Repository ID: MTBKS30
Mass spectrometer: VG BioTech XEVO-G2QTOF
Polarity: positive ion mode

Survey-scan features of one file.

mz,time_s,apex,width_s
281.155,364,2.6e2,1
193.118,364,2.4e2,1
281.151,364,2.0e2,1
110.020,364,3.5e2,7
560.300,364,3.3e2,3
128.949,364,3.0e2,2
485.243,364,2.8e2,1
533.221,364,2.2e2,1
139.115,364,1.4e2,3
139.107,365,1.4e2,2
151.110,365,1.4e2,3
99.082,365,1.3e2,1
127.038,365,1.2e2,1
225.149,365,1.9e2,2
128.952,365,1.8e2,4
90.504,365,3.0e2,2
186.955,365,2.6e2,2
533.229,365,1.8e2,1
239.165,365,1.6e2,6
142.121,365,1.5e2,2
183.140,365,1.5e2,2
169.977,365,3.4e2,4
532.330,365,1.4e2,1
567.214,366,2.6e2,1
163.039,366,2.2e2,2
148.061,366,1.9e2,1
604.366,366,1.4e2,1
195.993,366,2.4e2,2
147.929,366,1.6e2,2
677.400,366,1.4e2,1
525.231,366,1.2e2,1
169.122,366,1.5e2,1
139.987,366,2.8e2,3
130.969,366,2.6e2,3
157.999,366,1.8e2,2
182.983,366,1.3e2,3
188.955,366,1.2e2,3
535.246,366,2.3e2,2
485.254,367,1.6e2,1
130.007,367,1.4e2,1
567.221,367,3.3e2,2
525.223,367,2.3e2,1
533.333,367,2.3e2,1
284.167,367,2.1e2,2
111.519,367,1.9e2,2
130.051,367,1.6e2,4
229.120,367,1.5e2,2
171.994,367,1.3e2,2
158.003,368,1.7e2,1
111.522,368,1.3e2,3
973.547,368,1.2e2,1
530.329,368,2.2e2,2
123.080,368,1.7e2,4
182.987,368,1.2e2,2
973.532,368,3.3e2,3
147.934,368,1.7e2,4
530.302,368,2.7e2,2
223.168,368,1.4e2,2
525.224,369,4.1e2,1
153.128,369,1.9e2,7
533.342,369,1.4e2,2
327.290,369,1.8e2,3
530.323,369,1.8e2,2
265.154,369,1.5e2,2
309.208,369,1.4e2,2
186.957,369,2.4e2,2
239.164,369,1.7e2,2
199.984,370,1.9e2,1
149.932,370,1.6e2,2
172.103,370,2.8e2,4
184.984,370,2.5e2,4
265.163,370,1.7e2,2
153.123,370,1.7e2,1
158.967,371,3.1e2,2
469.270,371,2.1e2,2
128.952,371,1.8e2,4
570.264,371,1.3e2,4
156.990,371,1.5e2,3
571.241,371,1.2e2,4
381.127,371,1.4e2,2
295.232,371,1.4e2,3
226.177,372,3.4e2,2
535.239,372,3.2e2,6
169.977,372,2.7e2,3
567.223,372,2.5e2,6
130.972,372,1.2e2,4
535.249,373,3.3e2,5
499.211,373,1.5e2,4
209.155,373,1.9e2,6
533.232,374,2.8e2,6
437.268,374,2.0e2,5
453.273,374,2.3e2,4
453.251,374,2.9e2,3
515.223,374,1.3e2,2
95.085,374,1.3e2,3
365.148,375,3.2e2,3
515.202,375,2.7e2,3
153.127,375,2.2e2,4
1021.501,375,1.4e2,2
151.077,375,1.3e2,2
